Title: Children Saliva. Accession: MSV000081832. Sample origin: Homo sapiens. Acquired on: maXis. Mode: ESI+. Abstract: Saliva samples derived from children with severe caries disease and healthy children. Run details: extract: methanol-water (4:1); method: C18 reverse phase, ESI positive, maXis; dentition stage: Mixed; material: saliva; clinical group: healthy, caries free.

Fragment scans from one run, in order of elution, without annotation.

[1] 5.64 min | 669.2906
211.9281 ... 100.0%
380.1176 ... 79.4%
403.1359 ... 72.2%
259.1318 ... 68.7%
229.9381 ... 63.8%
362.1130 ... 59.2%
113.9613 ... 35.1%
309.9052 ... 34.9%
241.1231 ... 34.1%
404.1406 ... 33.3%
213.9262 ... 31.9%
193.9237 ... 30.0%
239.1056 ... 27.8%
515.0125 ... 26.8%
207.0802 ... 26.5%
291.8810 ... 26.5%
401.1442 ... 25.7%
444.1534 ... 25.1%
397.1950 ... 21.4%
191.9247 ... 20.8%
173.0885 ... 20.3%
398.1117 ... 20.3%
341.2437 ... 20.0%
311.1215 ... 19.7%
340.1138 ... 19.7%
378.1237 ... 19.2%
549.3281 ... 19.2%
667.3761 ... 19.2%
548.3007 ... 18.4%
622.0128 ... 17.6%
558.0249 ... 17.0%
405.1223 ... 16.2%
195.9376 ... 15.7%
212.9257 ... 15.7%
525.2876 ... 15.7%
339.0849 ... 15.4%

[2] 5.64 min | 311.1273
311.1273 ... 100.0%
293.2049 ... 16.4%
142.9366 ... 15.1%
98.0981 ... 14.8%
251.2005 ... 12.8%
194.1546 ... 12.2%
194.0522 ... 11.2%
113.0587 ... 10.3%
229.1931 ... 9.8%

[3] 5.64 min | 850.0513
807.9991 ... 100.0%
850.0561 ... 57.3%
809.0106 ... 36.6%
186.0981 ... 10.8%
163.0677 ... 10.4%
164.9545 ... 9.8%
154.9877 ... 9.7%
311.1212 ... 9.0%
543.9476 ... 8.9%
695.9931 ... 8.3%
267.9914 ... 7.9%
289.1455 ... 7.9%
515.7025 ... 7.4%
347.9969 ... 7.1%
219.1368 ... 6.8%
353.1163 ... 6.8%
193.9963 ... 6.3%
553.6985 ... 6.2%
321.9318 ... 5.8%
248.9175 ... 5.6%
451.9543 ... 5.6%
677.9974 ... 5.3%
439.9822 ... 5.2%
592.0145 ... 5.2%
805.9844 ... 5.2%
309.9667 ... 4.9%
789.9748 ... 4.9%
569.2584 ... 4.8%
811.0043 ... 4.8%
675.9797 ... 4.6%
656.0045 ... 4.5%
563.9487 ... 4.1%
338.4070 ... 4.0%
511.0516 ... 3.5%
808.3022 ... 3.3%
808.7482 ... 3.3%

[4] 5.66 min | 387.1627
341.1277 ... 100.0%
323.1172 ... 49.2%
136.9231 ... 26.2%
364.1503 ... 21.2%
141.0420 ... 17.5%
346.1308 ... 16.4%
341.0852 ... 14.2%
305.1179 ... 13.3%
307.1067 ... 12.1%
353.1673 ... 12.1%
138.9131 ... 11.3%
244.9818 ... 10.7%
269.2804 ... 10.4%
272.8368 ... 10.4%
120.0094 ... 10.1%
311.2722 ... 9.9%
123.1211 ... 9.8%
99.0795 ... 8.8%
360.1443 ... 8.7%
366.1560 ... 8.4%
365.1541 ... 8.2%
327.2643 ... 8.1%
213.9625 ... 7.7%
359.1334 ... 7.1%
251.9069 ... 6.7%
349.1425 ... 6.3%
378.1614 ... 5.4%
265.0028 ... 5.0%
341.6729 ... 5.0%

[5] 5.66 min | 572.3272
289.1461 ... 100.0%
290.1447 ... 43.5%
120.9564 ... 39.6%
330.1658 ... 28.3%
119.0843 ... 26.1%
289.1864 ... 10.9%
384.0912 ... 10.9%
291.1501 ... 10.1%
433.2599 ... 9.3%
332.1756 ... 7.2%
183.0515 ... 7.0%
323.1143 ... 5.7%
426.3106 ... 5.5%
378.8455 ... 4.6%
290.2829 ... 3.6%
306.8886 ... 2.6%

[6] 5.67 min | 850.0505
808.0084 ... 100.0%
850.0424 ... 52.6%
809.0303 ... 26.5%
675.9783 ... 15.0%
452.9654 ... 14.0%
357.9485 ... 10.8%
655.9872 ... 8.6%
389.7732 ... 8.4%
299.9303 ... 8.0%
319.9277 ... 7.8%
311.1193 ... 7.6%
360.9487 ... 7.6%
223.0983 ... 7.3%
563.9630 ... 7.3%
510.2162 ... 7.2%
566.0866 ... 7.2%
770.9821 ... 7.0%
431.9504 ... 6.4%
543.9583 ... 5.9%
350.9586 ... 5.7%
684.9220 ... 5.5%
312.1283 ... 5.2%
813.4837 ... 5.2%
810.0175 ... 4.9%
236.9578 ... 4.8%
237.9680 ... 4.7%
546.2949 ... 4.5%
829.6624 ... 4.2%
766.4883 ... 3.9%
553.2407 ... 3.5%
846.6994 ... 3.5%
555.3744 ... 2.7%
808.1212 ... 2.1%
287.1549 ... 2.0%

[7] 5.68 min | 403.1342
380.1156 ... 100.0%
113.9628 ... 80.1%
398.1266 ... 52.0%
241.1222 ... 45.9%
259.1382 ... 45.2%
300.1637 ... 44.6%
193.9224 ... 32.3%
231.9455 ... 26.4%
338.0835 ... 26.0%
155.9939 ... 25.8%
332.2530 ... 25.3%
283.1530 ... 23.8%
381.0826 ... 22.9%
211.9343 ... 22.5%
142.0178 ... 21.6%
357.1057 ... 21.4%
210.9420 ... 17.1%
252.9371 ... 17.1%
167.0116 ... 16.9%
208.0810 ... 16.9%
282.1356 ... 16.9%
375.1161 ... 16.9%
234.9228 ... 15.8%
339.0839 ... 15.8%
389.3739 ... 15.8%
339.1111 ... 14.7%
103.0340 ... 14.1%
275.1573 ... 13.9%
323.2537 ... 13.9%
322.1342 ... 13.6%
403.1381 ... 13.4%
266.2259 ... 13.2%
399.1795 ... 13.2%
401.2556 ... 13.2%
212.9352 ... 12.5%
346.1281 ... 12.3%

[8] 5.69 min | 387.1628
341.1264 ... 100.0%
364.1497 ... 57.5%
305.1117 ... 52.3%
323.1189 ... 34.4%
136.9201 ... 20.1%
385.2710 ... 17.5%
342.1385 ... 17.3%
342.1555 ... 16.7%
308.8680 ... 16.3%
371.1046 ... 15.3%
281.0938 ... 15.1%
280.2391 ... 14.7%
190.9492 ... 14.5%
239.2030 ... 14.5%
154.9151 ... 14.1%
327.2758 ... 13.9%
372.9093 ... 13.1%
365.1504 ... 12.5%
343.2666 ... 12.1%
385.3262 ... 12.1%
359.7809 ... 11.9%
325.1260 ... 11.7%
323.3215 ... 9.9%
351.2312 ... 9.9%
345.2479 ... 9.5%
359.1516 ... 9.1%
158.9073 ... 8.7%
343.1286 ... 8.7%
256.2357 ... 8.6%
323.0068 ... 8.0%
326.2019 ... 6.6%
360.0579 ... 6.6%
341.4138 ... 6.0%
208.9588 ... 5.8%
307.0933 ... 3.8%
214.1040 ... 3.2%

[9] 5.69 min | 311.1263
311.1260 ... 100.0%
268.2973 ... 10.5%
253.1455 ... 8.9%
267.1689 ... 8.1%
295.2491 ... 7.8%
149.1307 ... 7.2%
142.9402 ... 6.9%
293.1725 ... 6.3%
179.0865 ... 6.2%
224.2397 ... 4.2%

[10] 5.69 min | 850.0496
808.0121 ... 100.0%
850.0428 ... 38.3%
808.9928 ... 32.0%
184.0747 ... 26.2%
311.1198 ... 21.7%
567.0836 ... 21.7%
675.9852 ... 21.3%
632.2795 ... 18.3%
234.9557 ... 17.2%
812.9764 ... 16.6%
847.4333 ... 16.1%
312.1364 ... 15.4%
577.3260 ... 14.3%
550.8934 ... 13.2%
599.2659 ... 13.0%
601.2558 ... 12.8%
636.9733 ... 12.1%
505.2371 ... 11.9%
543.8830 ... 11.2%
268.2804 ... 11.0%
521.3310 ... 11.0%
846.7286 ... 11.0%
847.7134 ... 11.0%
594.2310 ... 10.5%
790.0013 ... 10.5%
829.5122 ... 10.5%
412.9509 ... 9.2%
546.1702 ... 8.7%
559.3685 ... 8.7%
583.3607 ... 8.7%
605.3649 ... 8.7%
808.6171 ... 8.3%
807.9026 ... 7.8%
583.2271 ... 6.0%
551.9924 ... 5.1%
808.6920 ... 4.3%

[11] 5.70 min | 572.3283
289.1474 ... 100.0%
289.0960 ... 13.8%
290.1458 ... 12.5%
245.1265 ... 9.5%
495.2938 ... 9.5%
447.9476 ... 9.1%
318.1732 ... 8.5%
331.1372 ... 8.4%
122.9517 ... 7.5%
289.8010 ... 7.3%
483.8739 ... 7.2%
311.1230 ... 6.8%
291.1418 ... 6.7%
330.1722 ... 5.7%
535.2886 ... 5.4%
570.2509 ... 4.7%
286.8701 ... 4.4%
508.9174 ... 4.4%
511.2303 ... 3.2%
120.9527 ... 3.0%
527.2654 ... 2.5%

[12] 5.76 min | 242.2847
242.2828 ... 100.0%
240.2285 ... 7.6%
